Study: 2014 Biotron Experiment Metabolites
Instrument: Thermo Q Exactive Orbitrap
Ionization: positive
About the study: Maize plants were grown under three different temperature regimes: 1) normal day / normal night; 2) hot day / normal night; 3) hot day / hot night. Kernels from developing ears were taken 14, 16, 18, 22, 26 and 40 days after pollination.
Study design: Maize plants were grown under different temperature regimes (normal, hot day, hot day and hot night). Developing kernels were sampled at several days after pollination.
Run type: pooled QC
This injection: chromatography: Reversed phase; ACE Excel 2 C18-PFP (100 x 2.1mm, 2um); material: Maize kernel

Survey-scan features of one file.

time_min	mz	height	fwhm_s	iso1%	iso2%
17.23	135.0462	1.6e5	4	-	-
17.23	123.0943	8.3e4	7	-	-
17.23	99.0810	6.0e4	2	-	-
17.24	149.1020	1.9e5	4	-	-
17.24	151.0828	8.0e4	7	-	-
17.24	128.1074	5.4e4	3	-	-
17.25	161.0769	3.0e5	4	-	-
17.25	137.1324	5.0e4	6	-	-
17.25	96.0599	4.3e4	3	-	-
17.25	118.0529	3.0e5	5	-	-
17.25	125.0825	2.1e5	4	-	-
17.25	173.0449	7.7e4	1	-	-
17.25	97.0528	5.0e4	3	-	-
17.25	141.0911	5.0e4	8	-	-
17.26	135.0373	3.9e5	6	-	-
17.26	161.0279	2.2e5	7	-	-
17.26	149.0438	9.5e4	10	-	-
17.26	117.0326	7.1e4	7	-	-
17.26	158.0588	4.5e4	14	-	-
17.26	135.1129	1.3e5	8	-	-
17.27	121.0532	1.3e5	6	-	-
17.27	135.1220	3.4e5	2	-	-
17.27	161.1379	1.5e5	3	-	-
17.27	107.0910	7.9e4	2	-	-
17.28	106.0407	6.6e4	2	-	-
17.28	99.0811	6.1e4	4	-	-
17.28	120.0211	5.9e4	7	-	-
17.28	269.2112	4.6e4	3	-	-
17.29	149.0627	1.7e5	4	-	-
17.29	94.0432	1.7e5	7	-	-
17.29	161.0602	1.7e5	4	-	-
17.29	123.0648	7.3e4	2	-	-
17.29	81.0375	5.0e4	6	-	-
17.30	186.0762	4.7e4	3	-	-
17.31	118.0530	2.7e5	2	-	-
17.31	94.0770	1.7e5	4	-	-
17.31	86.0374	7.3e4	2	-	-
17.31	77.0269	4.8e4	2	-	-
17.32	103.0297	4.8e4	2	-	-
17.32	150.0981	4.5e4	3	-	-
17.33	149.1318	1.5e5	2	-	-
17.33	161.1377	1.4e5	2	-	-
17.33	99.0810	4.2e4	1	-	-
17.33	121.0532	1.5e5	5	-	-
17.34	161.0291	1.9e5	3	-	-
17.34	135.1137	1.5e5	2	-	-
17.34	96.0561	1.2e5	2	-	-
17.34	123.1169	9.2e4	3	-	-
17.34	107.0319	7.8e4	3	-	-
17.34	161.0402	7.4e4	5	-	-
17.34	135.1219	3.0e5	3	-	-
17.34	85.0201	4.6e4	4	-	-
17.34	144.0658	4.6e4	4	-	-
17.35	118.0530	2.8e5	3	6	-
17.35	96.0562	7.4e4	2	-	-
17.35	81.0330	5.2e4	4	-	-
17.36	88.0764	7.1e4	5	-	-
17.36	85.0609	6.3e4	5	-	-
17.36	120.0904	5.7e4	3	-	-
17.36	99.0809	4.8e4	2	-	-
17.36	85.0722	4.5e4	6	-	-
17.37	135.1121	1.3e5	4	-	-
17.37	143.0704	4.6e4	3	-	-
17.37	137.0952	4.4e4	3	-	-
17.38	95.0501	2.6e5	11	-	-
17.39	135.0369	3.8e5	3	-	-
17.39	85.0529	1.1e5	3	-	-
17.39	96.0563	9.1e4	4	-	-
17.39	85.0193	6.9e4	6	-	-
17.39	104.0374	2.8e5	4	-	-
17.39	118.0529	2.6e5	1	-	-
17.39	121.0531	1.7e5	1	-	-
17.39	97.0528	5.4e4	1	-	-
17.39	108.0324	5.0e4	4	-	-
17.39	103.0297	4.7e4	2	-	-
17.39	125.0238	4.7e4	4	-	-
17.40	136.0868	3.3e5	3	-	-
17.40	125.0602	5.6e4	6	-	-
17.40	95.0501	2.4e5	2	-	-
17.40	144.0558	5.7e4	6	-	-
17.40	141.0547	5.3e4	5	-	-
17.41	149.1023	1.5e5	2	-	-
17.41	187.1265	6.7e4	3	-	-
17.41	399.3259	4.3e4	3	-	-
17.41	81.0372	4.3e4	3	-	-
17.41	135.0387	3.8e5	2	-	-
17.41	149.0354	1.6e5	2	-	-
17.41	149.1223	5.9e4	2	-	-
17.42	109.0646	1.2e5	2	-	-
17.43	135.1124	1.6e5	3	-	-
17.43	82.0425	9.5e4	8	-	-
17.43	96.0599	5.4e4	4	-	-
17.44	104.0375	3.2e5	3	-	-
17.44	144.0558	4.9e4	2	-	-
17.45	95.0502	2.9e5	2	-	-
17.45	135.0471	1.9e5	2	-	-
17.45	149.0449	8.8e4	7	-	-
17.45	161.0403	7.0e4	5	-	-
17.45	119.0483	6.4e4	2	-	-
17.45	118.0529	3.2e5	2	13	-
